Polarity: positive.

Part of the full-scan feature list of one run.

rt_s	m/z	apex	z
911	650.643	1.9e1	-
911	591.568	1.8e1	-
911	111.278	1.7e1	-
911	113.515	1.6e1	-
911	110.017	5.6e1	-
911	453.778	5.2e1	-
911	101.009	5.1e1	-
911	541.183	3.1e1	-
911	466.413	1.4e1	-
912	566.554	4.4e1	-
912	496.481	3.4e1	-
912	241.885	3.3e1	-
912	602.571	2.4e1	-
912	167.989	1.9e1	-
912	530.470	1.2e1	-
912	524.508	5.3e1	-
912	101.507	5.1e1	-
912	142.991	4.8e1	-
912	632.603	3.1e1	-
912	715.189	1.6e1	-
912	185.983	1.5e1	-
913	470.451	2.3e1	-
913	553.541	2.0e1	-
913	511.496	1.9e1	-
913	562.523	4.4e1	-
913	618.583	3.2e1	-
913	369.297	1.9e1	-
914	508.477	4.0e1	-
914	137.963	2.0e1	-
914	486.508	1.1e1	-
914	678.686	1.0e1	-
914	520.479	3.9e1	-
914	636.636	2.5e1	-
914	621.613	1.7e1	-
914	672.627	1.7e1	-
914	527.532	1.3e1	-
915	465.260	5.6e1	-
915	138.975	4.8e1	-
915	554.559	4.3e1	1
915	507.272	2.7e1	-
915	302.894	2.2e1	-
915	484.479	2.0e1	-
915	640.615	1.4e1	-
915	627.538	1.1e1	-
915	117.960	3.5e1	-
915	507.262	2.9e1	-
915	506.458	2.6e1	-
915	558.513	2.2e1	-
915	668.606	1.2e1	-
916	588.536	2.9e1	-
916	610.625	2.6e1	-
916	624.639	2.5e1	-
916	514.527	2.0e1	-
916	584.508	1.6e1	-
916	617.587	1.6e1	-
916	165.987	5.1e1	-
916	622.615	3.8e1	-
916	590.559	3.8e1	-
916	146.979	3.6e1	-
916	520.490	3.4e1	-
916	608.608	2.7e1	-
916	583.587	1.4e1	-
917	165.992	5.6e1	-
917	338.340	3.3e1	-
917	546.498	3.2e1	-
917	494.815	2.6e1	-
917	124.962	1.6e1	-
917	666.672	1.6e1	-
917	506.249	1.6e1	-
917	102.504	1.5e1	-
917	448.248	1.4e1	-
917	464.409	1.1e1	-
917	677.658	1.1e1	-
917	142.989	4.2e1	-
917	540.546	3.8e1	-
917	156.989	2.7e1	-
917	567.556	2.6e1	-
917	185.984	1.6e1	-
918	538.527	4.9e1	1
918	528.551	1.7e1	-
918	535.498	1.7e1	-
918	595.292	1.6e1	-
918	508.487	3.9e1	-
918	676.642	2.2e1	-
918	586.527	2.0e1	-
918	533.484	1.8e1	-
919	634.622	3.8e1	-
919	241.886	3.0e1	-
919	100.958	3.0e1	-
919	597.616	1.6e1	-
919	466.382	1.2e1	-
919	574.539	3.7e1	-
919	532.480	2.7e1	-
919	357.265	1.7e1	-
919	511.486	1.7e1	-
919	495.467	1.5e1	-
919	240.884	1.3e1	-
920	313.900	2.6e1	-
920	480.452	2.3e1	-
920	167.989	2.2e1	-
920	660.636	2.2e1	-
920	518.460	1.9e1	-
920	163.986	1.6e1	-
920	125.967	1.5e1	-
920	600.540	2.6e1	-
920	441.314	2.2e1	-
920	449.258	1.4e1	-
920	645.620	1.2e1	-
920	102.007	9.8e0	-
921	494.470	3.3e1	-
921	506.462	2.8e1	-
921	565.548	2.6e1	-
921	551.520	2.5e1	-
921	607.585	2.4e1	-
921	619.601	2.2e1	-
921	550.525	5.2e1	-
921	580.571	4.5e1	-
921	578.556	4.0e1	-
921	244.883	2.8e1	-
921	286.903	2.5e1	-
921	541.544	1.8e1	-
921	207.019	1.2e1	-
921	466.276	1.0e1	-
922	510.496	5.1e1	-
922	590.556	5.0e1	-
922	632.600	3.4e1	-
922	624.635	2.9e1	-
922	635.619	2.2e1	-
922	649.650	1.9e1	-
922	481.304	1.8e1	-
922	182.186	1.8e1	-
922	478.448	1.5e1	-
922	690.669	1.4e1	-
922	110.517	1.1e1	-
922	453.783	4.9e1	-
922	522.498	4.6e1	-
922	588.546	4.2e1	-
922	526.520	4.1e1	-
922	241.889	3.2e1	-
922	702.686	1.6e1	-
923	620.604	4.8e1	-
923	165.992	4.3e1	-
923	167.983	2.4e1	-
923	650.661	2.2e1	-
923	224.987	2.0e1	-
923	354.925	1.5e1	-
923	507.470	1.3e1	-
923	560.511	3.8e1	-
923	494.799	3.0e1	-
923	256.915	2.3e1	-
923	302.892	1.6e1	-
923	109.519	1.5e1	-
923	542.536	1.5e1	-
924	564.542	5.6e1	-
924	662.648	2.7e1	-
924	609.612	2.5e1	-
924	651.662	1.7e1	-
924	556.477	1.7e1	-
924	102.503	1.4e1	-
924	538.532	5.6e1	-
924	648.634	3.3e1	-
924	470.461	1.4e1	-
925	138.972	4.2e1	-
925	602.556	3.3e1	1
925	621.619	2.3e1	-
925	544.474	1.4e1	-
925	113.515	1.3e1	-
925	482.827	9.1e0	-
925	646.616	3.2e1	1
925	638.635	2.8e1	-
925	565.548	2.8e1	-
925	185.985	1.9e1	-
925	513.507	1.3e1	-
926	608.603	4.2e1	-
926	313.266	4.2e1	-
926	602.567	3.6e1	-
926	633.615	2.8e1	-
926	555.566	2.3e1	-
926	137.967	2.2e1	-
926	521.478	2.2e1	-
926	102.506	1.3e1	-
926	616.565	3.7e1	-
926	113.964	3.7e1	-
926	568.568	3.5e1	-
926	537.511	2.5e1	-
927	498.504	2.8e1	-
927	660.636	2.5e1	-
927	102.091	1.8e1	-
927	511.506	1.8e1	-
927	530.473	1.5e1	-
927	178.981	1.2e1	-
927	751.499	1.1e1	-
927	165.989	4.8e1	-
927	617.578	1.7e1	-
927	445.314	1.6e1	-
927	625.658	1.2e1	-
928	284.908	4.6e1	1
928	604.572	3.8e1	-
928	589.545	2.3e1	-
928	637.626	2.0e1	-
